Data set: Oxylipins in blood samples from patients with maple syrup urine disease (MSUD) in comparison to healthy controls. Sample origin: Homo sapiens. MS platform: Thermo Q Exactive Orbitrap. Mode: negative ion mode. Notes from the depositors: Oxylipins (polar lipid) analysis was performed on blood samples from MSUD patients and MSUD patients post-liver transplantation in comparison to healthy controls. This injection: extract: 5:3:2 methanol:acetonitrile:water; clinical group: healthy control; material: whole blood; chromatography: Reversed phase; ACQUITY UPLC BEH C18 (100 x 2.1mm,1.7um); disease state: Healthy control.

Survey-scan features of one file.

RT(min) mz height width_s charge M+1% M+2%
2.30 473.651 4.7e4 11 - - -
2.30 543.283 4.6e4 2 - - -
2.31 160.975 2.4e5 5 - - -
2.31 332.208 2.1e5 2 1 19 -
2.31 134.893 2.1e5 43 - - -
2.31 329.191 1.9e5 3 1 20 -
2.31 400.196 1.5e5 2 - - -
2.31 144.102 1.2e5 2 - - -
2.31 188.092 1.1e5 2 - - -
2.31 679.263 1.1e5 3 1 40 -
2.31 352.086 8.2e4 3 - - -
2.31 288.218 7.8e4 2 - - -
2.31 448.175 7.2e4 3 - - -
2.31 183.066 5.1e4 5 - - -
2.31 303.003 5.1e4 56 - - -
2.31 164.943 4.6e4 43 - - -
2.31 138.979 4.4e4 4 - - -
2.31 345.146 8.8e4 3 - - -
2.31 182.045 7.7e4 30 - - -
2.31 203.004 6.8e4 97 - - -
2.31 179.107 4.9e4 4 - - -
2.31 185.042 4.4e4 97 - - -
2.31 221.030 4.3e4 96 - - -
2.32 411.185 9.4e4 4 - - -
2.32 147.029 8.8e4 115 - - -
2.32 468.180 5.2e4 5 - - -
2.32 139.058 4.9e4 25 - - -
2.32 502.116 4.4e4 4 - - -
2.33 405.192 2.2e5 3 1 28 -
2.33 339.229 1.9e5 3 - - -
2.33 383.687 6.5e4 4 - - -
2.33 541.266 1.8e5 3 - - -
2.33 239.092 1.6e5 4 - - -
2.33 464.208 6.3e4 5 - - -
2.33 389.182 4.3e4 4 - - -
2.34 446.197 3.8e5 5 1 22 -
2.34 277.108 2.2e5 4 1 17 -
2.34 480.178 9.3e4 7 - - -
2.34 204.966 7.5e4 104 - - -
2.34 188.071 1.8e5 4 - - -
2.34 427.180 1.0e5 5 - - -
2.34 256.059 7.7e4 3 - - -
2.34 167.107 6.8e4 6 - - -
2.34 370.178 4.8e4 1 - - -
2.34 223.096 4.7e4 7 - - -
2.34 614.332 4.5e4 3 - - -
2.35 479.229 4.8e4 3 - - -
2.36 130.065 2.9e5 5 - - -
2.37 160.975 2.0e5 3 - - -
2.37 397.179 1.6e5 3 - - -
2.37 211.097 9.7e4 5 - - -
2.37 443.211 6.6e4 6 - - -
2.37 399.176 5.6e4 2 - - -
2.37 202.116 5.5e4 5 - - -
2.37 522.189 5.0e4 6 - - -
2.37 335.127 4.2e4 4 - - -
2.37 331.192 1.2e5 2 - - -
2.37 421.187 1.2e5 4 - - -
2.37 507.164 5.8e4 6 - - -
2.38 187.133 1.0e5 11 - - -
2.38 610.191 6.4e4 5 2 62 -
2.38 163.075 4.3e4 3 - - -
2.39 622.324 1.2e5 3 1 37 -
2.39 198.113 8.9e4 5 - - -
2.39 343.973 5.7e4 3 - - -
2.39 481.245 2.4e5 3 1 25 -
2.39 363.120 9.2e4 29 - - -
2.39 310.658 6.6e4 4 - - -
2.39 279.124 6.2e4 3 - - -
2.40 541.266 3.6e5 3 1 28 -
2.40 160.975 1.9e5 3 - - -
2.40 631.242 1.8e5 3 1 33 -
2.40 510.189 6.7e4 5 - - -
2.40 223.028 3.7e5 4 - - -
2.40 539.250 1.6e5 3 1 33 -
2.40 484.734 6.7e4 4 - - -
2.40 216.106 5.3e4 3 - - -
2.40 224.027 5.3e4 3 - - -
2.40 116.924 4.4e4 5 - - -
2.41 241.039 8.4e4 3 - - -
2.41 249.113 5.9e4 4 - - -
2.42 369.174 4.4e5 4 1 20 -
2.43 335.102 2.8e5 3 1 23 -
2.43 269.130 2.0e5 3 1 19 -
2.43 385.170 1.4e5 4 - - -
2.43 166.050 5.6e4 33 - - -
2.43 235.095 4.3e4 3 - - -
2.44 217.098 3.3e5 3 1 14 -
2.44 317.115 2.1e5 33 1 19 -
2.44 160.975 2.0e5 1 - - -
2.44 150.055 1.1e5 49 - - -
2.44 127.039 8.2e4 85 - - -
2.44 280.613 7.3e4 5 - - -
2.44 511.292 6.5e4 3 - - -
2.44 373.104 5.4e4 7 - - -
2.44 236.948 5.3e4 60 - - -
2.44 180.066 5.2e4 33 - - -
2.44 397.072 4.6e4 2 - - -
2.45 527.214 3.7e5 3 1 33 -
2.45 253.098 2.3e5 3 1 18 -
2.45 160.935 1.5e5 40 - - -
2.45 488.193 1.4e5 3 1 33 -
2.45 198.040 1.2e5 30 - - -
2.45 161.012 1.1e5 91 - - -
2.45 502.224 8.7e4 4 - - -
2.45 248.909 8.2e4 104 - - -
2.45 496.173 8.2e4 20 - - -
2.45 345.110 7.7e4 29 - - -
2.45 343.973 5.4e4 26 - - -
2.45 381.156 5.2e4 5 - - -
2.45 357.110 4.7e4 31 - - -
2.45 264.966 4.6e4 9 - - -
2.45 243.160 4.5e4 12 - - -
2.45 257.819 4.5e4 7 - - -
2.45 549.196 4.4e4 1 - - -
2.45 343.978 4.4e4 6 - - -
2.45 257.140 7.3e4 20 - - -
2.45 232.915 5.4e4 99 - - -
2.45 412.986 5.1e4 52 - - -
2.45 136.050 4.4e4 14 - - -
2.46 159.978 2.8e5 153 - - -
2.46 175.959 2.1e5 105 - - -
2.46 236.096 1.6e5 5 - - -
2.46 343.130 1.3e5 3 - - -
2.46 473.163 1.0e5 4 - - -
2.46 231.932 5.8e4 40 - - -
2.46 344.012 4.8e4 15 - - -
2.46 255.822 4.5e4 5 - - -
2.46 197.807 4.2e4 8 - - -
2.46 160.975 2.1e5 1 - - -
2.46 639.247 1.2e5 4 1 36 -
2.46 624.340 9.5e4 4 - - -
2.46 165.836 6.6e4 30 - - -
2.46 159.938 4.3e4 31 - - -
2.47 163.839 7.2e4 31 - - -
2.47 269.140 5.4e4 4 - - -
2.47 142.995 4.3e4 102 - - -
2.48 472.662 2.1e5 4 - - -
2.48 160.975 2.1e5 1 - - -
2.48 224.056 8.3e4 27 - - -
2.48 227.090 8.1e4 4 - - -
2.48 259.112 7.6e4 3 - - -
2.48 267.114 7.0e4 3 - - -
2.48 311.071 6.6e4 4 - - -
2.48 196.043 5.4e4 4 - - -
2.48 264.967 4.6e4 8 - - -
2.48 285.125 4.4e4 1 - - -
2.49 148.949 1.8e5 140 - - -
2.49 373.980 6.0e4 111 - - -
2.49 286.970 5.7e4 83 - - -
2.49 130.965 4.7e4 85 - - -
2.49 151.988 4.3e4 81 - - -
2.50 218.982 3.7e5 163 - - -
2.50 228.160 2.7e5 5 1 16 -
2.50 186.929 1.3e5 167 - - -
2.50 104.952 8.5e4 113 - - -
2.50 149.060 6.6e4 4 - - -
2.50 116.931 5.6e4 32 - - -
2.50 170.832 5.2e4 32 - - -
2.50 152.034 4.7e4 41 - - -
2.50 174.963 4.5e4 3 - - -
2.50 196.061 7.1e4 37 - - -
2.50 522.248 6.8e4 4 - - -
2.51 655.209 7.2e4 2 - - -
2.51 178.948 1.4e5 108 - - -
2.51 234.984 6.6e4 3 - - -
2.51 523.219 6.5e4 3 - - -
2.51 212.849 4.4e4 35 - - -
2.52 510.189 7.6e4 3 - - -
2.53 371.190 5.8e4 4 - - -
2.53 632.204 1.0e5 4 - - -
2.53 381.156 4.7e4 3 - - -
2.54 229.054 8.3e4 4 - - -
2.54 345.146 8.0e4 3 - - -
2.54 279.614 1.6e5 6 2 38 -
2.54 526.249 6.5e4 8 - - -
2.55 528.264 6.6e4 5 - - -
2.55 326.084 5.0e4 9 - - -
2.56 225.113 4.3e5 4 1 12 -
2.56 397.169 1.2e5 4 - - -
2.56 341.115 9.8e4 4 - - -
2.56 262.621 5.8e4 9 - - -
2.56 263.629 4.3e4 4 - - -
2.56 467.193 2.5e5 4 1 25 -
2.56 181.123 5.5e4 7 - - -
2.56 247.095 5.3e4 3 - - -
2.56 200.986 4.3e4 134 - - -
2.57 160.975 2.2e5 6 - - -
2.57 598.325 1.2e5 3 1 42 -
2.57 310.658 4.8e4 7 - - -
2.57 409.223 4.6e4 1 - - -
2.57 319.663 5.8e4 4 - - -
2.58 640.335 2.1e5 4 1 38 -
2.59 335.102 4.8e5 3 1 18 -
2.59 217.098 2.8e5 3 - - -
2.59 469.162 2.1e5 3 1 25 -
2.59 165.055 1.4e5 4 - - -
2.59 156.998 1.1e5 108 - - -
2.59 403.089 8.4e4 2 - - -
2.59 287.150 5.4e4 5 - - -
